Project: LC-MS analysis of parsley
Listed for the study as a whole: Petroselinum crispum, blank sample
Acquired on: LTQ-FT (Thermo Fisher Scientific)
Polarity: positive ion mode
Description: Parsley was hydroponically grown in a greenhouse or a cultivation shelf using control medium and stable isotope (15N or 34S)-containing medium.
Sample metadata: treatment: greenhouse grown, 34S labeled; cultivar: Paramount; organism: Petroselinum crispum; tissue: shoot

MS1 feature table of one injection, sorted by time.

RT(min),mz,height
77.68,599.4094,1.4e5
78.06,209.1170,6.8e5
78.09,194.0933,1.6e5
78.16,209.1170,7.6e5
78.19,250.1436,4.1e5
78.22,194.0937,1.4e5
78.29,478.2920,1.1e6
78.39,209.1171,5.5e5
78.55,209.1171,1.4e5
78.76,341.2109,3.8e5
78.76,376.2479,2.2e5
78.80,359.2211,8.3e5
79.42,672.4157,3.6e5
79.42,655.3896,2.2e5
79.60,478.2919,1.2e6
80.46,234.1850,5.2e5
80.50,520.3388,1.0e6
81.05,583.4138,4.7e5
81.05,532.3474,4.7e5
81.05,497.3107,1.7e5
81.97,520.3387,2.8e6
82.20,783.5662,1.4e5
83.06,433.2580,1.1e6
83.06,450.2847,5.4e5
83.23,373.2368,3.6e6
83.23,355.2264,1.7e6
83.23,745.4688,2.0e5
83.23,395.2194,2.0e5
83.23,767.4505,1.9e5
83.26,390.2637,8.2e5
83.26,371.2217,3.5e5
83.36,826.5237,2.2e5
83.49,454.2921,1.6e6
83.49,907.5795,1.2e5
83.92,450.2848,1.5e5
84.65,343.2263,7.3e5
84.69,714.4421,1.9e5
86.21,534.3633,1.3e5
86.31,248.2008,2.5e5
86.49,301.1067,6.3e5
86.95,496.3388,2.6e6
87.01,991.6733,1.4e5
87.42,271.0961,2.1e6
89.33,277.1433,1.3e5
89.71,522.3553,1.3e5
90.89,352.2480,2.2e5
91.15,726.4420,2.0e5
91.96,888.5313,2.2e5
95.18,663.4105,3.8e5
95.18,645.4002,2.8e5
95.18,719.3777,1.5e5
95.21,703.4037,1.3e5
95.25,698.4462,2.0e6
95.32,501.3579,1.5e5
95.84,710.4470,4.0e5
95.92,371.2212,7.1e5
95.96,393.2037,1.6e5
97.96,738.4308,3.0e5
98.30,694.4040,4.6e5
98.63,650.3778,5.0e5
99.00,606.3515,6.9e5
99.18,617.4207,1.6e5
99.25,599.4101,2.2e5
99.33,562.3252,1.3e6
99.36,938.5648,1.3e5
99.51,700.4638,3.5e5
99.51,633.4161,1.5e5
99.68,518.2990,1.4e6
99.68,523.2557,1.4e5
99.68,539.2297,1.2e5
100.08,474.2729,9.5e5
100.16,794.5048,8.4e5
100.19,430.2469,6.8e5
100.47,618.4287,1.8e5
100.58,747.4096,1.5e5
100.62,691.4431,1.4e5
100.65,726.4777,1.9e6
100.69,794.5058,4.7e5
100.73,615.4046,6.4e5
100.76,928.5528,3.2e5
100.90,738.4797,4.2e5
100.97,884.5247,1.0e6
101.07,618.4281,6.1e5
101.20,840.4978,2.4e6
101.20,861.4297,2.6e5
101.24,452.2439,1.4e5
101.40,796.4718,4.9e6
101.40,817.4033,4.6e5
101.49,618.4290,3.7e5
101.52,794.5063,4.9e5
101.61,780.5267,8.3e5
101.61,745.4907,2.6e5
101.61,583.4371,1.4e5
101.64,752.4459,8.5e6
101.64,773.3770,8.7e5
101.64,757.4037,2.2e5
101.64,755.4474,2.1e5
101.64,735.4219,1.4e5
101.73,393.2793,1.3e5
101.79,710.4170,3.2e5
101.87,708.4197,1.2e7
101.87,729.3501,1.4e6
101.87,713.3774,4.6e5
101.87,691.3960,2.1e5
101.87,601.3454,1.4e5
101.87,722.4380,1.3e5
102.10,664.3937,1.8e7
102.10,685.3238,2.0e6
102.10,669.3511,7.8e5
102.10,678.4119,2.5e5
102.10,557.3187,2.2e5
102.10,647.3697,1.8e5
102.10,692.4277,1.3e5
102.22,680.4823,1.3e5
102.27,778.5126,6.5e5
102.27,761.4868,1.5e5
102.35,620.3674,2.1e7
102.35,641.2979,3.0e6
102.35,625.3242,1.5e6
102.35,634.3855,5.6e5
102.35,513.2926,3.7e5
102.35,648.4016,3.0e5
102.35,704.4282,1.4e5
102.35,690.4132,1.4e5
102.54,577.3341,2.2e5
102.59,576.3411,2.0e7
102.59,590.3581,1.1e6
102.59,604.3742,7.2e5
102.59,469.2656,4.9e5
102.59,660.4013,4.0e5
102.59,646.3855,3.2e5
102.62,597.2708,3.0e6
102.62,581.2970,2.6e6
102.62,576.3278,5.2e5
102.62,576.3113,1.6e5
102.71,728.4964,3.0e5
102.75,822.5396,1.3e5
102.80,664.3960,1.2e5
102.87,532.3149,1.4e7
102.87,616.3738,9.4e5
102.87,602.3583,6.4e5
102.87,425.2393,3.2e5
102.90,537.2706,2.8e6
102.90,553.2447,2.3e6
102.90,546.3312,1.5e6
102.90,560.3470,1.2e6
102.90,532.3283,1.5e5
103.02,620.3691,2.2e5
103.05,491.3157,7.3e5
103.05,513.2981,4.2e5
103.05,529.2724,1.5e5
103.05,522.3589,1.4e5
103.13,555.3116,1.6e5
103.18,488.2888,8.0e6
103.18,509.2185,1.1e6
103.18,502.3050,9.7e5
103.18,572.3470,8.2e5
103.18,516.3206,8.0e5
103.18,558.3316,5.8e5
103.18,381.2128,1.7e5
103.21,493.2443,1.3e6
103.21,488.2792,1.6e5
103.27,576.3426,2.6e5
103.34,489.2936,2.1e5
103.46,617.4196,1.9e6
103.46,639.4034,2.5e5
103.46,655.3780,1.4e5
103.58,444.2628,1.2e6
103.58,465.1931,1.6e5
103.58,449.2191,1.5e5
103.58,528.3216,1.3e5
103.92,583.4158,2.9e5
103.95,599.4088,1.3e7
103.98,615.4053,5.8e5
103.98,599.3941,2.5e5
103.98,599.4259,1.3e5
103.98,565.4055,1.3e5
104.00,435.2901,1.7e5
104.17,808.5594,1.2e5
104.24,926.5833,1.0e6
104.38,585.4525,1.4e5
104.45,505.3309,2.0e6
104.45,536.3739,4.4e5
104.45,1031.6410,3.8e5
104.45,550.3900,3.0e5
104.45,1026.6853,2.5e5
104.45,543.2882,2.2e5
104.48,527.3137,4.6e5
104.68,583.4153,2.1e5
104.86,806.5424,2.9e5
